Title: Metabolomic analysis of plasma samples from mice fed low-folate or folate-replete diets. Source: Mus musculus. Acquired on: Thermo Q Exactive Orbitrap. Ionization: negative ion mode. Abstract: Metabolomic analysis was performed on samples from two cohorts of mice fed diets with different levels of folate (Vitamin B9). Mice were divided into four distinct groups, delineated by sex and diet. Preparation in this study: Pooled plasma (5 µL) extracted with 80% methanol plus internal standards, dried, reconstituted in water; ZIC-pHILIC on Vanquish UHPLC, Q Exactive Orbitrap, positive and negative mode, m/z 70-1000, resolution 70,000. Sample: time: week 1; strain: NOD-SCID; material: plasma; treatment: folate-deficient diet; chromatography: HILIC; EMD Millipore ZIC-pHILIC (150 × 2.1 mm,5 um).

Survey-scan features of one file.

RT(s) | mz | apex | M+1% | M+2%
188 | 153.067 | 3.8e4 | - | -
188 | 160.070 | 3.5e4 | - | -
188 | 232.029 | 3.4e4 | - | -
190 | 419.059 | 6.1e4 | - | -
190 | 307.132 | 4.2e4 | - | -
190 | 155.947 | 3.5e4 | - | -
191 | 138.020 | 2.7e5 | - | -
191 | 156.046 | 7.5e4 | - | -
192 | 146.061 | 6.3e4 | - | -
192 | 265.120 | 5.9e4 | - | -
193 | 151.052 | 4.1e5 | 7 | -
193 | 321.148 | 3.6e5 | 16 | -
193 | 218.046 | 1.2e5 | - | -
193 | 124.041 | 6.7e4 | - | -
194 | 134.865 | 3.7e5 | - | -
196 | 259.046 | 1.1e5 | - | -
196 | 632.329 | 6.0e4 | - | -
196 | 261.056 | 4.4e4 | - | -
196 | 174.078 | 4.2e4 | - | -
196 | 195.034 | 3.7e4 | - | -
196 | 367.162 | 3.2e4 | - | -
197 | 126.056 | 5.2e4 | - | -
198 | 99.009 | 2.3e5 | - | -
198 | 188.072 | 8.6e4 | - | -
199 | 131.035 | 8.0e4 | - | -
199 | 186.078 | 5.2e4 | - | -
199 | 113.036 | 5.1e4 | - | -
199 | 187.117 | 4.5e4 | - | -
200 | 176.039 | 3.2e5 | - | -
200 | 144.067 | 2.1e5 | - | -
200 | 125.900 | 1.4e5 | - | -
200 | 229.039 | 4.4e4 | - | -
200 | 174.955 | 4.2e4 | - | -
200 | 202.969 | 4.1e4 | - | -
201 | 204.982 | 1.2e5 | - | -
201 | 188.003 | 6.3e4 | - | -
203 | 227.104 | 5.7e4 | - | -
203 | 272.884 | 4.0e4 | - | -
205 | 227.998 | 1.5e5 | - | -
206 | 376.017 | 2.7e5 | 15 | 8
206 | 413.140 | 5.0e4 | - | -
206 | 188.057 | 3.6e4 | - | -
206 | 158.061 | 3.6e4 | - | -
207 | 174.056 | 1.1e5 | - | -
207 | 96.960 | 8.2e4 | - | -
207 | 224.033 | 5.7e4 | - | -
207 | 130.066 | 4.9e4 | - | -
207 | 376.935 | 3.3e4 | - | -
209 | 158.119 | 6.7e4 | - | -
209 | 298.957 | 4.0e4 | - | -
210 | 145.051 | 6.9e4 | - | -
210 | 453.995 | 3.6e4 | - | -
211 | 125.025 | 7.0e4 | - | -
211 | 277.120 | 6.5e4 | - | -
212 | 104.072 | 4.4e4 | - | -
213 | 261.088 | 7.2e4 | - | -
213 | 152.047 | 6.4e4 | - | -
213 | 326.108 | 4.2e4 | - | -
215 | 231.078 | 1.3e5 | - | -
215 | 343.163 | 1.0e5 | - | -
215 | 319.132 | 7.5e4 | - | -
215 | 110.036 | 4.3e4 | - | -
215 | 210.089 | 4.3e4 | - | -
215 | 282.984 | 4.2e4 | - | -
216 | 284.089 | 1.5e5 | - | -
216 | 401.158 | 1.1e5 | 24 | -
216 | 139.077 | 8.5e4 | - | -
216 | 411.091 | 3.6e4 | - | -
216 | 186.056 | 3.4e4 | - | -
217 | 180.034 | 2.1e5 | - | -
217 | 255.089 | 8.4e4 | - | -
217 | 430.126 | 4.7e4 | - | -
217 | 341.064 | 3.9e4 | - | -
218 | 138.056 | 8.3e4 | - | -
218 | 386.062 | 3.4e4 | - | -
219 | 227.068 | 7.1e4 | - | -
219 | 243.135 | 6.9e4 | - | -
221 | 202.109 | 1.8e5 | - | -
221 | 387.070 | 1.3e5 | 25 | -
221 | 193.062 | 7.4e4 | - | -
222 | 139.007 | 3.5e5 | - | -
222 | 264.001 | 1.4e5 | - | -
222 | 137.036 | 9.6e4 | - | -
222 | 231.135 | 3.5e4 | - | -
223 | 147.067 | 1.2e5 | - | -
223 | 173.046 | 9.4e4 | - | -
223 | 237.092 | 6.0e4 | - | -
223 | 201.011 | 3.4e4 | - | -
224 | 169.018 | 4.0e5 | 5 | 4
224 | 161.082 | 4.3e4 | - | -
224 | 167.837 | 3.9e4 | - | -
225 | 203.998 | 1.0e5 | - | -
225 | 233.013 | 3.3e4 | - | -
227 | 85.030 | 1.9e5 | - | -
227 | 169.834 | 4.6e4 | - | -
228 | 154.948 | 2.8e5 | - | -
228 | 203.002 | 1.2e5 | - | -
228 | 232.925 | 9.2e4 | - | -
228 | 396.866 | 3.4e4 | - | -
229 | 177.023 | 1.3e5 | - | -
